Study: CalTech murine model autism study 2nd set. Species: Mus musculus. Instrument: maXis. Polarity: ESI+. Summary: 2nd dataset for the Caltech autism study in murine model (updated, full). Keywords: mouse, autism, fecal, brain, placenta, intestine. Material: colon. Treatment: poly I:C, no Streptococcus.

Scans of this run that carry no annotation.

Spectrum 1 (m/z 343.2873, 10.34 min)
264.2696 100
184.0740 67
341.3041 46
125.0013 33
343.2867 26
76.0282 16
245.1351 14
329.6823 13
168.9778 13
295.1813 12
311.6870 12
191.1851 12
81.0720 11
313.6922 11
240.2632 10
99.1037 10
322.2597 10
104.0707 8
88.0739 7
267.2848 7
184.1814 7
285.2857 7
266.2720 6
341.1738 6
199.1065 5
313.1967 5

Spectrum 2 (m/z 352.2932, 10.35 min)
184.0741 100
264.2704 68
343.2899 28
343.7902 19
265.2722 15
86.0965 7
344.2858 6
125.0007 6
82.0692 6
308.2630 4
75.0259 4
256.2602 4
334.3116 3

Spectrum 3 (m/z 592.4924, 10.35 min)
592.4955 100
298.3100 36
321.2077 12
531.2780 5
299.3142 3
184.0784 3
265.1404 2
125.0015 2
371.2630 2
590.4077 2
219.1500 2
409.3768 2
238.1507 2
327.3440 2
175.1265 2
562.1198 2
553.2586 2
253.0900 2
221.0922 1
254.2780 1
128.0481 1
161.1036 1
204.1078 1
399.9085 1
449.2002 1
156.0683 1
589.5543 1
590.7374 1
154.1611 1
163.0257 1
184.0517 1
273.3073 1
310.3046 1
334.1649 1
338.2042 1
589.4081 1

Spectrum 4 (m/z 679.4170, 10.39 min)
184.0742 100
679.4193 61
677.4030 8
185.0796 8
140.0744 5
87.0465 4
677.4655 4
401.2297 4
298.9913 3
677.1786 3
183.9080 3

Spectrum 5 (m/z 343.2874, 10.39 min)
184.0759 100
264.2681 87
88.0427 16
304.1621 15
241.2777 14
195.1958 14
341.3145 14
173.0236 11
125.0017 11
294.2400 11
86.0981 10
265.2541 9
217.1973 9
117.9818 8
262.8334 8
150.0173 8
126.0032 7
341.2849 7
285.2843 6
265.9524 6
297.8873 6

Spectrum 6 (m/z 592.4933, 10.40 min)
592.4975 100
298.3114 34
321.2056 9
184.0759 6
299.3130 6
175.1142 4
300.3139 4
322.2113 3
428.2032 3
574.4755 3
264.7120 3
425.7823 3
316.3259 3
341.2994 3
590.3311 3
244.9606 3
193.1230 2
117.0912 2
137.0614 2
167.0669 2
417.2909 2
589.4039 2
589.3051 2
541.8649 2
104.1132 2
248.1370 2
309.2343 2
589.5618 2
265.1522 2
272.3015 2
252.2720 2
310.3100 2
590.7227 2
309.3378 2
371.2184 2
165.0605 2

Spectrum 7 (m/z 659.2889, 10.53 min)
659.2875 100
345.2077 14
340.2906 10
363.2217 9
339.2906 7
657.5170 6
639.3343 6
81.0344 4
351.2214 4
657.2602 4
529.4070 3
189.0679 3
380.4591 3
507.8842 3
657.4008 3
372.2210 3
640.3415 3
311.1911 3
341.3061 3
193.1595 3
243.2089 3
503.2651 3
639.2994 3
347.2100 3
286.9817 3
339.2178 3
213.1113 2
389.2740 2
638.1254 2
363.1780 2
475.3598 2
657.3201 2
133.0966 2
220.1747 2
601.5184 2
323.2184 2

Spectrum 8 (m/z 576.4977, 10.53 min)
576.5007 100
219.1759 31
298.3093 29
299.3164 8
220.1789 5
203.1439 4
121.0266 3
106.0883 2
425.2959 2
573.5168 2
292.1076 2
188.1308 2
316.3157 2
574.5005 2
520.4449 2
264.2697 2
491.2383 2
574.3802 2
300.3232 1
411.7513 1
509.2541 1
528.2617 1
84.0440 1
422.7994 1
95.0861 1
344.1964 1
282.2593 1
443.7312 1
531.1885 1
532.3804 1
87.0448 1
274.0470 1
314.2370 1
319.2525 1
414.7299 1
478.3273 1

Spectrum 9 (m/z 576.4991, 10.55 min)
576.4979 100
298.3117 33
219.1742 24
299.3142 7
220.1778 4
316.3208 3
203.1407 3
264.2679 2
478.3310 1
491.2553 1
421.2843 1
87.0447 1
412.9864 1
298.9351 1
299.2731 1
116.0682 1
157.1885 1
573.4934 1
573.5376 1

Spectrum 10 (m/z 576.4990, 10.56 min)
576.5001 100
298.3125 34
219.1749 28
220.1808 6
299.3145 5
203.1423 4
298.2708 3
316.3256 2
184.0773 1
500.0192 1
204.1503 1
574.4871 1
173.0974 1
344.7049 1

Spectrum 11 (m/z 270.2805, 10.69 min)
270.2828 100
184.8901 7
242.1886 7
255.2601 7
161.0536 4

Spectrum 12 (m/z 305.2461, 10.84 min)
305.2433 100
187.1466 11
267.2798 10
218.1566 6
215.1340 4

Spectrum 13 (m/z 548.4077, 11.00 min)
548.4072 100
376.3943 47
545.3733 15
377.3951 12
394.4042 10
155.0130 8
540.4933 7
530.4116 7
395.4110 7
306.1472 6
536.9982 6
475.3688 6
198.0577 5
119.0845 5
124.0172 5
507.7820 5
474.3693 5
505.3770 5
531.4001 5
376.3441 5
393.0278 5
340.1844 4
528.4907 4
478.6552 4
522.3218 4
546.4847 4
85.1026 4
124.9994 4
394.0052 4
315.1110 4
298.9698 4
508.3882 4
475.9642 4
95.0875 4
472.0941 3
264.2785 3

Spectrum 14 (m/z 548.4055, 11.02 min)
548.4098 100
376.3952 33
545.3734 18
394.4006 16
377.4024 15
530.4160 13
413.8078 10
184.0780 8
529.0997 8
505.3601 8
532.4048 7
87.0453 7
334.2910 7
545.4310 7
320.3443 7
503.1809 7
346.8381 6
135.9662 6
393.7412 6
398.2553 6
539.5153 6
262.0386 5
378.3940 5
485.2143 5
81.0304 5
182.1502 5
339.2242 5
377.3625 5
254.9557 5
534.3746 5
545.8524 5
133.9799 5
176.9926 5
476.3039 5
104.1078 4
155.0113 4

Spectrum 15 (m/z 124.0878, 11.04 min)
124.0883 100
116.9713 17
115.9637 12
80.0467 11

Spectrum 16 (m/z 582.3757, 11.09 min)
582.3730 100
397.3674 88
580.4391 40
184.0758 32
477.3362 23
106.0497 20
398.3702 17
88.0417 15
564.3710 15
410.3597 11
173.0199 10
260.0507 8
104.1059 8
155.0141 7
478.3379 6
125.0008 5
450.7150 4
341.3513 4
579.0219 4
580.3362 4
87.0452 4
411.3639 4
565.3619 4
579.8879 4
579.8518 4
408.3542 3
579.3905 3
200.0812 3
204.1574 3
399.3756 3
229.2212 3
258.1711 3
562.4451 3
356.9242 3

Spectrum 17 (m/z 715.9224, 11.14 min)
184.0744 100
204.0877 58
264.2702 42
186.0769 36
407.1648 25
126.0550 16
144.0668 14
138.0571 14
520.5098 14
265.2748 9
521.5139 8
205.0873 7
575.5134 6
282.2794 5
125.0009 4
252.2708 4
187.0812 4
538.5166 4
339.2901 4
366.1415 4
503.5013 3
408.1737 3
185.0716 3
502.4956 3

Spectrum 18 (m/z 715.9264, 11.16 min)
184.0754 100
204.0882 29
264.2682 27
186.0778 22
575.4982 19
520.5057 16
126.0551 13
144.0643 11
521.5072 10
138.0555 8
407.1659 8
282.2805 5
538.5225 4
265.2748 4
502.4970 3
576.5159 3

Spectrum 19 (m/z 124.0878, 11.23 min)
124.0887 100
108.0386 15
116.9761 9
115.9669 7

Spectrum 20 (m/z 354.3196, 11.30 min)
184.0745 100
264.2705 68
354.3144 63
331.3077 56
265.2807 36
331.2559 24
125.1338 15
85.1008 14
340.6891 14
123.0600 13
181.1247 12
322.2670 12
332.3062 11
76.0255 10
312.2782 10
93.0381 9
158.9977 9
185.0753 9
352.3062 9
85.0468 9
132.0954 9
99.0641 9
167.0250 9
145.1106 8
322.7497 8
75.0159 8
313.3282 7
239.9645 6

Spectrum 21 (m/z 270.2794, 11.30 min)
155.0097 100
141.9799 97
166.8084 85
243.1693 85
170.0978 74
109.9791 41

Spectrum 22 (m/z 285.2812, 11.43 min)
285.2823 100
145.1025 17
210.8886 16
251.8817 14
97.0635 13
83.0879 12
99.1204 12
238.8743 11
259.8678 11
261.8897 11
97.1036 10
253.9075 10
262.9189 10
252.9131 10
85.1045 9
88.0889 9
103.0769 8
109.1031 8
279.9069 8
219.2063 8
271.8248 7
283.2742 7
82.0728 6
268.2651 6

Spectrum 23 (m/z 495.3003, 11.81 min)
495.2990 100
184.0754 12
486.9976 2
492.5488 2
104.1110 2
185.0530 2
233.1732 2
255.2381 1
284.8218 1
492.4529 1
311.7184 1
87.0445 1
218.0562 1
476.2683 1
141.1262 1
186.0616 1
167.0103 1
270.2834 1
208.9835 1
288.3004 1
106.0624 1
88.0732 1
104.0772 1
341.3531 1
448.5365 1
479.3621 1
493.5466 1
256.2440 1

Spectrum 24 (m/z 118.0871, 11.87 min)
118.0881 100
88.0052 3
76.9336 2

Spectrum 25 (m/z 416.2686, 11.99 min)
404.7589 100
395.7525 97
405.7625 49
396.2558 48
405.2628 33
394.2623 31
85.0303 23
97.0269 20
396.7478 20
396.2121 18
397.2554 18
387.7632 18
205.0321 15
398.2531 14
405.2131 13
191.0053 12
216.9160 12
356.2098 12
237.1232 11
255.0430 11
144.0179 11
185.0489 10
200.9702 10
226.2546 10
234.0532 10
276.0390 10
409.0991 10
127.0360 10
170.0262 10
257.1044 10
235.0300 9
396.6758 9
213.9832 9
231.9286 9
264.1249 9
343.1849 9

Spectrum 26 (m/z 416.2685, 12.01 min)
404.7619 100
395.7484 71
396.7520 37
397.7611 27
405.7462 25
85.0305 20
406.2611 19
97.0287 17
86.0978 15
405.2901 13
405.2309 13
414.2849 13
184.0088 12
202.0345 12
206.0234 11
101.0251 10
198.0532 10
157.0223 10
142.0173 10
201.0443 10
86.0338 9
99.0368 9
199.9971 9
396.2534 9
193.0894 9
414.2215 9
234.0043 9
406.7558 9
204.0149 8
259.0141 8
396.3832 8
397.2501 8
206.0484 8
234.0811 8
332.7379 8
395.9615 8

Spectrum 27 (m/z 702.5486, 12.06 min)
184.0738 100
702.5507 15
339.2904 15
185.0789 6
125.0009 5
337.2774 4
364.2620 4
340.2926 4
698.9521 3
700.5269 3

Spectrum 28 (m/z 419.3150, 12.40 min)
149.0235 100
184.0758 43
127.1472 40
167.0345 29
125.0006 23
361.1653 21
86.0988 16
358.1667 15
85.1001 11
181.0128 9
142.9812 9
275.1720 9
364.1630 8
191.0407 8
252.0631 7
258.0030 7
169.0166 7
211.0247 7
151.0293 6
163.0143 6
207.0443 6
203.0058 6
219.0308 6
109.1069 6
111.1116 6
163.9836 6
186.0269 6
311.7371 6
362.1668 6
140.9910 5
182.9910 5
199.0382 5
128.1522 5
131.0001 5
143.0023 5
190.9888 5

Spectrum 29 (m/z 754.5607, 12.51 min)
184.0742 100
613.5598 61
146.9821 49
614.5577 34
751.5441 32
752.5583 32
571.4634 21
695.4593 21
611.5361 17
392.2892 17
549.4883 14
750.5467 13
387.2948 12
612.5424 12
359.2553 10
696.4713 10
362.2815 9
113.1346 8
307.3025 8
364.2589 7
388.2879 7
751.4611 7
330.2858 6
360.2580 6
572.4561 5
86.0959 5
203.1305 5
124.9904 5
609.5380 4
361.2628 4
615.5725 4
85.1008 4
337.2705 4
185.0763 4
389.3050 4
123.1214 4

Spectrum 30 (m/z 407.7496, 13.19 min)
337.1665 100
184.0718 48
339.1624 46
334.1741 31
163.0180 26
407.7514 25
86.0978 25
189.0061 23
124.9996 21
185.0136 19
341.1608 19
174.9927 18
338.1706 18
239.0568 14
253.0777 14
225.0400 13
241.0784 12
258.0082 11
337.1244 11
397.2544 11
203.0210 11
181.0465 10
352.1737 10
95.0793 10
155.0061 10
140.9872 10
183.0322 9
335.1606 9
256.0262 8
357.2078 8
240.0663 8
202.0297 8
205.0221 8
183.0015 8
336.1756 8
114.1376 8
